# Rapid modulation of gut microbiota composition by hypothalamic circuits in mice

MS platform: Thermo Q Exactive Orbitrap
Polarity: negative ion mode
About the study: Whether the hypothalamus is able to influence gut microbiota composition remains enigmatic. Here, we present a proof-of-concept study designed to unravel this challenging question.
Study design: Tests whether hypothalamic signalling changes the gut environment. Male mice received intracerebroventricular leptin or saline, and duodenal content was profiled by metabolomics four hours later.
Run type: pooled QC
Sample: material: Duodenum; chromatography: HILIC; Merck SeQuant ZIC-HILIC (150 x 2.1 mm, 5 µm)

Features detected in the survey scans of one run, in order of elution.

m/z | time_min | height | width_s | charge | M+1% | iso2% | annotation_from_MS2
817.5038 | 2.37 | 1.2e6 | 16 | 1 | 58 | - |
179.0394 | 2.37 | 1.2e6 | 13 | - | - | - |
196.9769 | 2.43 | 1.1e7 | 13 | 1 | 4 | - |
387.2025 | 2.43 | 1.8e6 | 13 | 1 | 21 | - | C19H31O8-
429.2131 | 2.43 | 1.2e6 | 16 | 1 | 27 | - |
90.0288 | 2.43 | 7.9e5 | 16 | - | - | - |
179.0359 | 2.43 | 7.1e5 | 10 | - | - | - |
343.1626 | 2.54 | 2.1e6 | 13 | - | - | - |
406.1582 | 2.54 | 1.5e6 | 13 | - | - | - |
379.1391 | 2.54 | 7.7e5 | 13 | - | - | - |
87.0094 | 2.59 | 1.1e7 | 16 | 1 | 3 | 1 |
61.9883 | 2.59 | 9.5e6 | 13 | - | - | - |
126.9372 | 2.59 | 4.4e6 | 16 | 1 | 2 | 68 |
135.9722 | 2.59 | 4.1e6 | 59 | - | - | - |
510.2525 | 2.59 | 3.8e6 | 13 | 1 | 31 | - |
80.9753 | 2.59 | 2.3e6 | 10 | - | - | - |
392.1387 | 2.59 | 2.1e6 | 13 | 1 | 17 | - |
415.1974 | 2.59 | 1.8e6 | 16 | 1 | 22 | - |
515.2679 | 2.59 | 1.7e6 | 10 | 1 | 27 | - |
319.0970 | 2.59 | 1.3e6 | 13 | - | - | - |
393.0650 | 2.59 | 1.2e6 | 13 | 1 | 20 | - |
197.0230 | 2.59 | 1.2e6 | 13 | - | - | - |
217.0180 | 2.59 | 9.9e5 | 10 | - | - | - |
159.0310 | 2.59 | 8.6e5 | 13 | - | - | - |
82.9724 | 2.59 | 8.2e5 | 16 | - | - | - |
769.5054 | 2.59 | 8.0e5 | 13 | 1 | 44 | - |
226.9969 | 2.59 | 7.5e5 | 33 | - | - | - |
496.2738 | 2.65 | 2.2e7 | 16 | 1 | 27 | 2 |
273.0074 | 2.65 | 1.3e7 | 13 | 1 | 10 | 4 |
82.9546 | 2.65 | 5.2e6 | 10 | - | - | - |
187.0733 | 2.65 | 2.5e6 | 13 | - | - | - |
242.9970 | 2.65 | 2.4e6 | 13 | - | - | - |
84.9517 | 2.65 | 1.8e6 | 13 | - | - | - |
364.1800 | 2.65 | 1.8e6 | 13 | 1 | 16 | 4 |
494.2577 | 2.65 | 1.7e6 | 16 | 1 | 30 | - |
290.1067 | 2.65 | 7.3e5 | 13 | - | - | - |
223.0498 | 2.65 | 7.1e5 | 10 | - | - | - |
68.9958 | 2.70 | 1.1e6 | 46 | - | - | - |
464.3016 | 2.76 | 2.7e6 | 13 | 1 | 29 | 6 | glycocholic acid, C26H43NO6 [M-H]-
128.0366 | 2.81 | 2.1e7 | 16 | 1 | 5 | 1 |
182.0467 | 2.81 | 2.9e6 | 16 | 1 | 9 | - |
190.0729 | 2.81 | 8.1e5 | 13 | - | - | - |
160.0449 | 2.87 | 4.3e7 | 13 | - | - | - |
162.0407 | 2.87 | 1.8e6 | 16 | - | - | - |
344.0399 | 2.87 | 1.2e6 | 16 | 1 | 12 | - |
321.0949 | 2.87 | 8.1e5 | 20 | - | - | - |
89.0251 | 2.92 | 1.5e7 | 20 | - | - | - |
481.2076 | 2.92 | 3.4e6 | 13 | 1 | 26 | 5 | C24H33O10-
164.0520 | 2.92 | 3.1e6 | 13 | - | - | - |
119.0362 | 2.92 | 1.1e6 | 13 | - | - | - |
245.0125 | 2.92 | 1.1e6 | 17 | 1 | 10 | - |
86.0001 | 2.98 | 1.1e6 | 20 | - | - | - |
231.0989 | 2.98 | 1.1e6 | 16 | 1 | 12 | - |
159.0310 | 2.98 | 8.6e5 | 13 | - | - | - |
206.0464 | 3.03 | 1.7e7 | 10 | 1 | 12 | - |
110.9770 | 3.03 | 1.1e7 | 13 | - | - | - |
242.0228 | 3.03 | 2.8e6 | 13 | 1 | 10 | 33 |
269.0412 | 3.03 | 1.6e6 | 13 | - | - | - | C10H9N2O7-
318.0290 | 3.03 | 1.2e6 | 13 | - | - | - |
126.9063 | 3.08 | 3.3e7 | 16 | - | - | - |
117.0206 | 3.08 | 1.7e6 | 13 | - | - | - |
172.9113 | 3.08 | 6.9e5 | 16 | - | - | - |
91.0043 | 3.19 | 8.1e7 | 62 | - | - | - |
196.9767 | 3.19 | 1.0e6 | 13 | - | - | - |
512.3080 | 3.25 | 7.6e5 | 23 | 1 | 29 | - |
512.2692 | 3.30 | 1.0e8 | 23 | 1 | 30 | 2 | C26H42NO7S-
510.2525 | 3.30 | 5.5e6 | 13 | 1 | 28 | - |
86.0001 | 3.30 | 1.4e6 | 16 | - | - | - |
333.0075 | 3.30 | 1.3e6 | 10 | - | - | - |
275.0227 | 3.30 | 1.2e6 | 10 | - | - | - |
134.8959 | 3.30 | 8.6e5 | 16 | - | - | - |
528.2627 | 3.30 | 7.8e5 | 10 | 1 | 25 | - |
498.2897 | 3.35 | 8.3e7 | 13 | 1 | 29 | 3 |
496.2739 | 3.35 | 3.5e7 | 10 | 1 | 28 | - |
189.0413 | 3.35 | 5.2e6 | 13 | 1 | 7 | - |
103.0047 | 3.35 | 5.2e6 | 16 | 1 | 3 | - |
381.1015 | 3.35 | 4.5e6 | 13 | 1 | 20 | - |
245.9842 | 3.35 | 3.8e6 | 10 | - | - | - |
80.9752 | 3.35 | 3.8e6 | 13 | - | - | - |
126.9371 | 3.35 | 3.7e6 | 16 | 1 | 2 | 68 |
365.0703 | 3.35 | 3.1e6 | 13 | 1 | 18 | - |
117.0206 | 3.35 | 2.5e6 | 26 | - | - | - |
194.0465 | 3.35 | 1.8e6 | 13 | - | - | - |
82.9723 | 3.35 | 1.4e6 | 13 | - | - | - |
214.0185 | 3.35 | 1.3e6 | 10 | - | - | - |
199.0731 | 3.35 | 1.2e6 | 16 | - | - | - |
218.9657 | 3.35 | 1.1e6 | 10 | - | - | - |
296.9814 | 3.35 | 1.0e6 | 13 | - | - | - |
515.2870 | 3.35 | 9.9e5 | 10 | - | - | - |
494.2578 | 3.35 | 9.6e5 | 10 | - | - | - |
545.2776 | 3.35 | 8.2e5 | 10 | - | - | - |
531.2986 | 3.35 | 8.0e5 | 13 | - | - | - |
226.9968 | 3.41 | 7.3e5 | 13 | - | - | - |
188.0573 | 3.46 | 2.4e7 | 16 | 1 | 7 | 1 |
687.3554 | 3.46 | 7.2e5 | 13 | 1 | 35 | - |
146.0470 | 3.52 | 9.3e6 | 16 | 1 | 5 | 1 |
195.0517 | 3.52 | 6.0e6 | 16 | 1 | 6 | 1 |
185.0230 | 3.52 | 3.1e6 | 16 | 1 | 5 | 32 |
149.0466 | 3.52 | 1.9e6 | 23 | 1 | 5 | - |
92.0076 | 3.52 | 1.8e6 | 33 | - | - | - |
89.0251 | 3.57 | 8.6e6 | 23 | - | - | - |
212.0418 | 3.57 | 2.1e6 | 17 | 1 | 6 | - |
209.0421 | 3.57 | 1.5e6 | 13 | - | - | - |
351.0691 | 3.63 | 1.4e6 | 16 | 1 | 12 | 8 |
134.8661 | 3.63 | 7.4e5 | 39 | - | - | - |
61.9883 | 3.68 | 8.8e6 | 23 | - | - | - |
132.8691 | 3.68 | 1.2e6 | 33 | - | - | - |
146.0293 | 3.74 | 2.9e6 | 16 | 1 | 11 | 5 |
117.0206 | 3.74 | 1.0e6 | 58 | - | - | - |
91.0044 | 3.79 | 8.0e7 | 29 | - | - | - |
512.2689 | 4.17 | 3.7e7 | 16 | 1 | 30 | 2 | C26H42NO7S-
212.0029 | 4.23 | 9.0e5 | 13 | - | - | - |
515.2673 | 4.28 | 7.3e5 | 20 | - | - | - |
89.0250 | 4.33 | 6.3e6 | 45 | - | - | - |
92.0077 | 4.33 | 1.8e6 | 52 | - | - | - |
217.0834 | 4.33 | 1.7e6 | 16 | 1 | 8 | - |
86.0001 | 4.33 | 1.3e6 | 29 | - | - | - |
312.0949 | 4.39 | 2.3e6 | 13 | 1 | 11 | - |
68.9958 | 4.39 | 1.2e6 | 19 | - | - | - |
254.9816 | 4.44 | 6.1e6 | 19 | 1 | 6 | 3 | C6H7O9S-
747.5187 | 4.44 | 1.2e6 | 26 | 1 | 44 | 11 | PG 34:1, C40H77O10P [M-H]-
554.3162 | 4.44 | 6.8e5 | 19 | 1 | 32 | - |
174.0417 | 4.50 | 3.5e6 | 19 | 1 | 6 | - |
279.9952 | 4.50 | 9.0e5 | 19 | 1 | 10 | 8 |
135.0325 | 4.55 | 8.7e7 | 16 | 1 | 0 | 3 |
136.0357 | 4.55 | 4.7e6 | 16 | 1 | 2 | 4 |
181.0376 | 4.55 | 2.6e6 | 16 | 1 | 6 | - |
171.0089 | 4.55 | 1.5e6 | 16 | 1 | 7 | 27 |
91.0043 | 4.66 | 8.7e7 | 26 | - | - | - |
185.0230 | 4.71 | 5.6e6 | 29 | - | - | - |
149.0466 | 4.71 | 1.5e6 | 33 | 1 | 5 | - |
212.0418 | 4.71 | 1.4e6 | 26 | 1 | 7 | - |
132.8691 | 4.71 | 8.7e5 | 10 | - | - | - |
89.0251 | 4.76 | 6.2e6 | 43 | - | - | - |
86.0001 | 4.76 | 1.3e6 | 46 | - | - | - |
68.9958 | 4.76 | 1.2e6 | 23 | - | - | - |
134.0485 | 4.76 | 7.7e5 | 16 | 1 | 7 | - |
91.0014 | 4.76 | 6.9e5 | 49 | - | - | - |
187.0733 | 4.82 | 5.6e6 | 20 | 1 | 7 | 1 |
149.9956 | 4.82 | 4.9e6 | 121 | - | - | - |
250.0681 | 4.82 | 7.4e5 | 16 | 1 | 6 | - |
134.8661 | 4.82 | 7.0e5 | 23 | - | - | - |
61.9883 | 4.87 | 5.7e6 | 29 | - | - | - |
147.0311 | 4.87 | 3.6e6 | 26 | 1 | 6 | 1 |
226.9969 | 4.87 | 2.5e6 | 20 | 1 | 7 | - |
187.0201 | 4.87 | 1.8e6 | 29 | 1 | 6 | - |
135.9722 | 4.87 | 1.6e6 | 52 | 1 | 2 | - |
132.8691 | 4.87 | 1.2e6 | 20 | - | - | - |
128.9343 | 4.87 | 9.4e5 | 69 | 1 | 4 | - |
254.0154 | 4.87 | 8.7e5 | 26 | 1 | 9 | - |
195.0517 | 4.93 | 3.7e6 | 36 | - | - | - |
404.1925 | 4.93 | 8.1e5 | 13 | 1 | 22 | - | C18H30NO9-
80.9752 | 4.93 | 8.1e5 | 13 | - | - | - |
421.1364 | 4.98 | 8.6e5 | 16 | 1 | 22 | - | C18H21N4O8-
279.0389 | 5.04 | 8.3e6 | 17 | 1 | 10 | 31 |
289.0677 | 5.09 | 1.4e7 | 13 | 1 | 11 | 2 |
243.0623 | 5.09 | 8.1e6 | 13 | 1 | 10 | 1 |
306.0579 | 5.09 | 7.0e6 | 17 | 1 | 10 | 2 |
395.0959 | 5.09 | 1.8e6 | 13 | 1 | 17 | - |
357.0553 | 5.09 | 7.8e5 | 13 | 1 | 12 | - |
151.0273 | 5.15 | 6.3e7 | 17 | 1 | 5 | - |
61.9883 | 5.15 | 3.7e6 | 20 | - | - | - |
666.3186 | 5.15 | 3.3e6 | 17 | 1 | 39 | 8 |
758.3574 | 5.15 | 2.6e6 | 17 | 1 | 40 | 12 |
303.0595 | 5.15 | 1.3e6 | 13 | - | - | - |
214.0224 | 5.15 | 1.1e6 | 17 | 1 | 6 | - |
152.0243 | 5.15 | 8.1e5 | 17 | - | - | - |
173.0100 | 5.26 | 4.5e6 | 36 | 1 | 7 | 1 | C6H5O6-
129.0206 | 5.26 | 1.0e6 | 39 | - | - | - |
132.9930 | 5.26 | 7.9e5 | 49 | - | - | - |
91.0044 | 5.31 | 8.5e7 | 36 | 1 | 2 | - |
173.0576 | 5.31 | 1.3e6 | 16 | 1 | 7 | - |
91.0043 | 5.58 | 7.7e7 | 13 | 1 | 0 | - |
514.2849 | 5.75 | 1.2e8 | 36 | 1 | 30 | 3 | Taurocholic acid, C26H45NO7S [M-H]-
91.0043 | 5.80 | 8.2e7 | 32 | - | - | - |
357.0796 | 5.80 | 7.4e5 | 13 | - | - | - |
500.2681 | 5.85 | 1.3e6 | 10 | 1 | 27 | - |
512.2692 | 5.96 | 6.4e7 | 16 | 1 | 30 | - | C26H42NO7S-
510.2525 | 6.02 | 1.9e6 | 13 | 1 | 28 | - |
132.9930 | 6.02 | 7.0e5 | 62 | - | - | - |
487.2367 | 6.07 | 3.1e6 | 13 | 1 | 25 | - |
226.9968 | 6.07 | 1.3e6 | 16 | - | - | - |
254.0153 | 6.07 | 1.1e6 | 16 | - | - | - |
147.0310 | 6.07 | 7.2e5 | 16 | - | - | - |
89.0250 | 6.12 | 4.1e6 | 66 | - | - | - |
61.9883 | 6.12 | 2.9e6 | 16 | - | - | - |
203.0680 | 6.12 | 2.7e6 | 13 | 1 | 7 | - |
266.0627 | 6.12 | 1.0e6 | 10 | - | - | - |
132.8691 | 6.12 | 1.0e6 | 23 | - | - | - |
105.0204 | 6.12 | 9.8e5 | 20 | - | - | - |
91.0013 | 6.12 | 9.6e5 | 72 | - | - | - |
68.9958 | 6.12 | 9.3e5 | 42 | - | - | - |
175.0257 | 6.12 | 8.0e5 | 16 | - | - | - |
92.0076 | 6.18 | 2.3e6 | 23 | 1 | 3 | 1 |
247.0935 | 6.18 | 8.9e5 | 13 | - | - | - |
209.0672 | 6.23 | 3.0e6 | 13 | 1 | 8 | - |
514.2849 | 6.45 | 1.2e8 | 26 | 1 | 30 | 3 |
133.0154 | 6.51 | 1.7e6 | 24 | - | - | - |
766.5422 | 6.62 | 2.0e6 | 13 | 1 | 47 | 11 |
91.0043 | 6.73 | 1.0e8 | 50 | - | - | - |
742.5403 | 6.73 | 1.7e6 | 16 | 1 | 44 | 13 |
514.2848 | 6.90 | 3.2e8 | 16 | 1 | 30 | 4 |
128.5745 | 6.90 | 1.3e6 | 16 | - | - | - |
512.2681 | 7.00 | 2.1e6 | 13 | 1 | 30 | - | C26H42NO7S-
313.0234 | 7.00 | 2.0e6 | 13 | - | - | - |
68.9957 | 7.00 | 8.3e5 | 19 | - | - | - |
228.0102 | 7.06 | 1.3e6 | 13 | - | - | - |
132.8691 | 7.06 | 1.3e6 | 16 | - | - | - |
528.2626 | 7.06 | 9.1e5 | 13 | 1 | 30 | - |
243.1714 | 7.11 | 1.1e6 | 16 | 1 | 12 | - |
134.8661 | 7.11 | 9.7e5 | 13 | - | - | - |
112.9869 | 7.16 | 1.1e7 | 72 | 1 | 2 | 1 |
89.0250 | 7.16 | 5.8e6 | 23 | - | - | - |
166.0189 | 7.16 | 5.0e6 | 10 | 1 | 4 | 5 |
99.0097 | 7.16 | 2.4e6 | 46 | 1 | 5 | - |
530.2786 | 7.16 | 2.2e6 | 13 | 1 | 29 | - |
129.0206 | 7.16 | 1.9e6 | 16 | 1 | 6 | - |
255.0187 | 7.16 | 1.6e6 | 46 | 1 | 26 | - |
358.0451 | 7.16 | 1.3e6 | 10 | - | - | - |
236.0050 | 7.16 | 1.3e6 | 49 | - | - | - |
111.0101 | 7.16 | 1.2e6 | 46 | 1 | 7 | - |
142.9997 | 7.16 | 1.0e6 | 42 | 1 | 8 | - |
128.9343 | 7.16 | 9.4e5 | 52 | - | - | - |
318.9630 | 7.16 | 8.8e5 | 42 | - | - | - |
237.0254 | 7.22 | 4.1e6 | 46 | 1 | 9 | 2 |
305.0125 | 7.22 | 2.3e6 | 46 | 1 | 10 | 3 |
281.0513 | 7.22 | 9.1e5 | 46 | 1 | 8 | - |
178.8162 | 7.22 | 8.5e5 | 13 | - | - | - |
86.0001 | 7.22 | 7.6e5 | 29 | - | - | - |
270.9457 | 7.27 | 3.4e7 | 13 | 1 | 6 | 97 |
78.9192 | 7.27 | 4.0e6 | 10 | - | - | - |
80.9173 | 7.27 | 3.7e6 | 10 | - | - | - |
288.6193 | 7.27 | 1.0e6 | 16 | 2 | 39 | - |
256.9490 | 7.27 | 9.6e5 | 13 | - | - | - |
254.9510 | 7.27 | 9.3e5 | 13 | - | - | - |
348.0871 | 7.33 | 2.4e6 | 13 | 1 | 13 | - |
495.1185 | 7.33 | 1.7e6 | 16 | 1 | 23 | - |
197.0674 | 7.33 | 1.4e6 | 13 | 1 | 7 | - |
219.0150 | 7.33 | 1.3e6 | 59 | - | - | - |
151.0623 | 7.33 | 1.3e6 | 13 | - | - | - |
267.0733 | 7.38 | 7.4e7 | 13 | 1 | 11 | - |
331.0341 | 7.38 | 1.0e7 | 13 | 1 | 10 | 4 |
139.0083 | 7.38 | 8.3e6 | 13 | 1 | 3 | - |
173.0100 | 7.38 | 3.3e6 | 52 | 1 | 7 | - |
80.9656 | 7.38 | 3.1e6 | 13 | - | - | - |
313.0788 | 7.38 | 3.1e6 | 13 | - | - | - | C11H13N4O7-
117.0206 | 7.38 | 1.8e6 | 32 | - | - | - |
191.0205 | 7.38 | 1.1e6 | 42 | 1 | 7 | - | C6H7O7-
135.0326 | 7.38 | 8.0e5 | 56 | 1 | 5 | 10 |
330.0690 | 7.38 | 6.8e5 | 13 | - | - | - |
133.0155 | 7.44 | 8.3e6 | 62 | - | - | - |
91.0044 | 7.49 | 1.4e8 | 30 | 1 | 2 | - |
553.1009 | 7.49 | 6.5e6 | 13 | 1 | 26 | - |
183.0339 | 7.49 | 3.4e6 | 13 | - | - | - |
132.8690 | 7.49 | 1.9e6 | 10 | - | - | - |
126.9372 | 7.49 | 1.6e6 | 49 | 1 | 3 | - |
228.0002 | 7.49 | 1.6e6 | 46 | - | - | - |
786.5315 | 7.49 | 1.4e6 | 16 | 1 | 41 | 14 |
145.0154 | 7.49 | 7.8e5 | 46 | 1 | 7 | - |
86.0000 | 7.49 | 7.2e5 | 36 | - | - | - |
254.0155 | 7.55 | 2.2e7 | 46 | - | - | - |
61.9883 | 7.55 | 5.3e6 | 46 | - | - | - |
124.9927 | 7.60 | 2.4e7 | 13 | - | - | - |
317.0185 | 7.60 | 7.5e6 | 13 | - | - | - |
530.2783 | 7.60 | 4.1e6 | 13 | 1 | 27 | - |
301.0234 | 7.60 | 1.7e6 | 10 | - | - | - |
464.3144 | 7.60 | 1.5e6 | 10 | - | - | - |
500.2775 | 7.60 | 1.3e6 | 10 | - | - | - |
152.0034 | 7.60 | 8.5e5 | 13 | - | - | - |
180.0344 | 7.60 | 8.4e5 | 13 | 1 | 19 | - | C5H10NO4S-
226.9970 | 7.65 | 2.4e7 | 46 | - | - | - |
132.8691 | 7.65 | 2.6e6 | 13 | - | - | - |
436.2832 | 7.65 | 2.4e6 | 10 | - | - | - | C21H43NO6P-
134.8662 | 7.65 | 1.4e6 | 36 | - | - | - |
89.0251 | 7.71 | 4.9e6 | 91 | - | - | - |
476.2778 | 7.71 | 3.4e6 | 10 | 1 | 26 | - | LPE 18:2, C23H44NO7P [M-H]-
229.1559 | 7.71 | 1.2e6 | 20 | - | - | - |
367.0520 | 7.76 | 9.3e5 | 16 | 1 | 14 | - |
175.0258 | 7.82 | 4.2e8 | 13 | 1 | 7 | 1 | C6H7O6-
351.0573 | 7.82 | 5.2e7 | 13 | 1 | 12 | - | C12H15O12-
238.0207 | 7.82 | 1.1e7 | 16 | 1 | 6 | 2 |
480.3089 | 7.82 | 8.5e6 | 13 | 1 | 25 | - |
289.0173 | 7.82 | 3.1e6 | 16 | 1 | 10 | - |
115.0050 | 7.82 | 2.6e6 | 13 | 1 | 5 | - |
478.2937 | 7.82 | 1.9e6 | 13 | 1 | 27 | - | LPE 18:1, C23H46NO7P [M-H]-
309.0462 | 7.82 | 1.9e6 | 16 | 1 | 15 | - |
628.3115 | 7.82 | 1.0e6 | 13 | - | - | - |
452.2780 | 7.87 | 7.6e6 | 13 | 1 | 21 | - | LPE 16:0, C21H44NO7P [M-H]-
211.0020 | 7.87 | 3.9e6 | 23 | 1 | 7 | 33 |
266.0878 | 7.87 | 7.2e5 | 23 | - | - | - |
91.0044 | 7.93 | 1.5e8 | 33 | 1 | 0 | - |
288.6193 | 7.98 | 2.6e6 | 13 | 2 | 31 | - |
231.9319 | 7.98 | 1.1e6 | 16 | - | - | - |
91.0073 | 7.98 | 1.0e6 | 36 | 1 | 7 | 10 |
314.2083 | 7.98 | 7.6e5 | 13 | - | - | - |
301.0235 | 8.03 | 7.5e6 | 10 | - | - | - |
124.9927 | 8.09 | 2.5e7 | 13 | 1 | 2 | 5 |
854.5948 | 8.09 | 1.1e6 | 10 | 1 | 56 | 17 |
826.5617 | 8.15 | 4.1e6 | 14 | 1 | 50 | 24 |
382.1005 | 8.15 | 1.6e6 | 14 | - | - | - | C14H16N5O8-
300.1927 | 8.26 | 2.5e6 | 13 | 1 | 14 | - |
830.5927 | 8.26 | 1.7e6 | 20 | 1 | 49 | 17 | PC 36:2, C44H84NO8P [M+HCOO]-
179.0570 | 8.26 | 1.4e6 | 17 | 1 | 7 | - |
215.1404 | 8.26 | 9.5e5 | 13 | - | - | - |
164.0726 | 8.32 | 6.6e6 | 10 | 1 | 9 | - |
802.5627 | 8.32 | 5.7e6 | 13 | 1 | 46 | 16 |
225.0620 | 8.32 | 1.4e6 | 17 | 1 | 7 | - |
397.2458 | 8.32 | 7.5e5 | 13 | 1 | 21 | - |
91.0044 | 8.47 | 1.5e8 | 46 | - | - | - |
194.1042 | 8.47 | 4.3e7 | 13 | 1 | 7 | 1 |
157.0377 | 8.47 | 1.3e7 | 9 | - | - | - |
295.6089 | 8.47 | 9.0e5 | 13 | 2 | 28 | - |
266.0878 | 8.53 | 1.3e6 | 13 | - | - | - |
330.2035 | 8.53 | 1.2e6 | 26 | 1 | 16 | - |
209.0672 | 8.53 | 7.5e5 | 13 | - | - | - |
130.0886 | 8.58 | 3.4e6 | 13 | - | - | - |
299.0984 | 8.58 | 3.1e6 | 16 | - | - | - | C10H19O10-
105.0205 | 8.58 | 3.0e6 | 13 | 1 | 3 | - |
286.1771 | 8.58 | 2.7e6 | 13 | 1 | 12 | - |
371.2302 | 8.58 | 2.3e6 | 13 | - | - | - |
140.9873 | 8.58 | 1.2e6 | 19 | - | - | - |
318.1493 | 8.58 | 7.5e5 | 13 | 1 | 18 | - |
173.0100 | 8.58 | 6.8e5 | 13 | - | - | - |
133.0155 | 8.63 | 1.0e7 | 42 | - | - | - |
112.9870 | 8.63 | 9.1e6 | 48 | - | - | - |
61.9883 | 8.63 | 5.1e6 | 13 | - | - | - |
364.1881 | 8.63 | 2.1e6 | 13 | - | - | - |
283.0782 | 8.63 | 1.7e6 | 10 | - | - | - |
231.9320 | 8.63 | 1.7e6 | 26 | - | - | - |
128.9343 | 8.63 | 1.1e6 | 29 | - | - | - |
254.0154 | 8.63 | 9.9e5 | 10 | - | - | - |
229.9977 | 8.63 | 7.6e5 | 52 | - | - | - |
201.1253 | 8.69 | 6.1e6 | 13 | 1 | 9 | - |
288.6194 | 8.69 | 1.4e6 | 16 | 2 | 29 | - |
80.9753 | 8.74 | 1.8e6 | 10 | - | - | - |
437.2172 | 8.74 | 1.2e6 | 20 | 1 | 20 | 32 |
366.1805 | 8.74 | 9.7e5 | 16 | 1 | 14 | 29 | C15H29ClN3O5-
235.0728 | 8.74 | 9.7e5 | 10 | - | - | - |
401.2407 | 8.74 | 9.1e5 | 16 | 1 | 19 | - |
160.8428 | 8.74 | 8.9e5 | 20 | - | - | - |
162.8398 | 8.74 | 8.3e5 | 20 | - | - | - |
316.1880 | 8.74 | 7.2e5 | 16 | - | - | - |
747.5670 | 8.80 | 5.6e6 | 10 | 1 | 46 | 11 |
168.0254 | 8.80 | 3.2e6 | 13 | - | - | - |
202.9985 | 8.80 | 3.1e6 | 13 | - | - | - |
737.5384 | 8.80 | 1.8e6 | 13 | 1 | 41 | 35 |
175.0257 | 8.85 | 7.7e6 | 36 | 1 | 6 | 1 | C6H7O6-
82.9724 | 8.85 | 6.3e6 | 13 | - | - | - |
226.9969 | 8.85 | 3.1e6 | 29 | 1 | 7 | - |
235.1090 | 8.85 | 2.3e6 | 10 | 1 | 12 | - |
203.0833 | 8.85 | 2.1e6 | 10 | - | - | - |
588.3304 | 8.85 | 7.0e5 | 10 | - | - | - |
256.0595 | 8.90 | 2.7e7 | 10 | 1 | 8 | 32 |
217.0490 | 8.90 | 2.2e7 | 13 | 1 | 6 | 32 |
160.8432 | 8.90 | 1.6e7 | 29 | - | - | - |
414.2357 | 8.90 | 3.6e6 | 16 | - | - | - | C18H32N5O6-
181.0727 | 8.90 | 1.1e6 | 13 | - | - | - |
283.0782 | 8.90 | 7.4e5 | 13 | - | - | - |
80.9753 | 8.96 | 2.2e7 | 10 | - | - | - |
554.3027 | 8.96 | 3.8e6 | 10 | 1 | 27 | 28 |
564.3313 | 8.96 | 2.0e6 | 10 | - | - | - | LPC 18:2, C26H50NO7P [M+HCOO]-
72.9433 | 8.96 | 1.3e6 | 13 | - | - | - |
357.0892 | 8.96 | 1.2e6 | 26 | 1 | 14 | 5 |
344.1830 | 8.96 | 7.9e5 | 13 | - | - | - |
558.3342 | 9.01 | 8.6e6 | 13 | 1 | 26 | 31 |
568.3626 | 9.01 | 4.1e6 | 13 | - | - | - | LPC 18:0, C26H54NO7P [M+HCOO]-
231.1353 | 9.01 | 2.2e6 | 13 | - | - | - |
556.3184 | 9.01 | 1.5e6 | 13 | 1 | 33 | - |
267.1114 | 9.01 | 8.9e5 | 13 | - | - | - |
566.3474 | 9.01 | 7.1e5 | 13 | 1 | 28 | - |
80.9753 | 9.07 | 3.3e7 | 13 | - | - | - |
296.6171 | 9.07 | 3.2e7 | 13 | 2 | 27 | - |
530.3013 | 9.07 | 1.8e7 | 10 | 1 | 24 | 29 |
540.3297 | 9.07 | 9.2e6 | 10 | - | - | - | LPC 16:0, C24H50NO7P [M+HCOO]-
594.2412 | 9.07 | 6.5e6 | 13 | 1 | 29 | 8 |
297.6149 | 9.07 | 1.8e6 | 13 | 2 | 32 | - |
265.1191 | 9.12 | 1.3e6 | 13 | - | - | - | C13H18N2O4 [M-H]-
528.2852 | 9.12 | 7.1e5 | 13 | - | - | - |
348.1600 | 9.12 | 6.8e5 | 10 | - | - | - |
80.9752 | 9.18 | 6.2e7 | 23 | 1 | 1 | 44 |
217.0488 | 9.18 | 1.5e7 | 13 | 1 | 4 | 32 |
208.9352 | 9.18 | 4.1e6 | 10 | - | - | - |
184.0212 | 9.18 | 1.6e6 | 13 | 1 | 11 | 32 |
210.9322 | 9.18 | 1.5e6 | 10 | - | - | - |
148.0449 | 9.18 | 1.5e6 | 13 | - | - | - |
140.9771 | 9.23 | 4.1e6 | 13 | - | - | - |
142.9740 | 9.23 | 3.8e6 | 13 | - | - | - |
195.9768 | 9.23 | 3.6e6 | 13 | - | - | - |
72.9432 | 9.23 | 3.4e6 | 13 | - | - | - |
87.9732 | 9.23 | 3.0e6 | 13 | - | - | - |
193.9798 | 9.23 | 2.7e6 | 13 | - | - | - |
89.9704 | 9.23 | 2.0e6 | 13 | - | - | - |
197.9739 | 9.23 | 1.7e6 | 13 | - | - | - |
144.9711 | 9.23 | 1.3e6 | 13 | - | - | - |
123.9505 | 9.23 | 9.0e5 | 13 | - | - | - |
248.9793 | 9.23 | 8.3e5 | 13 | - | - | - |
301.9823 | 9.23 | 6.9e5 | 13 | - | - | - |
215.0336 | 9.28 | 9.2e7 | 16 | 1 | 7 | 33 |
80.9753 | 9.28 | 6.7e7 | 16 | 1 | 1 | 41 |
70.9461 | 9.28 | 4.9e6 | 26 | - | - | - |
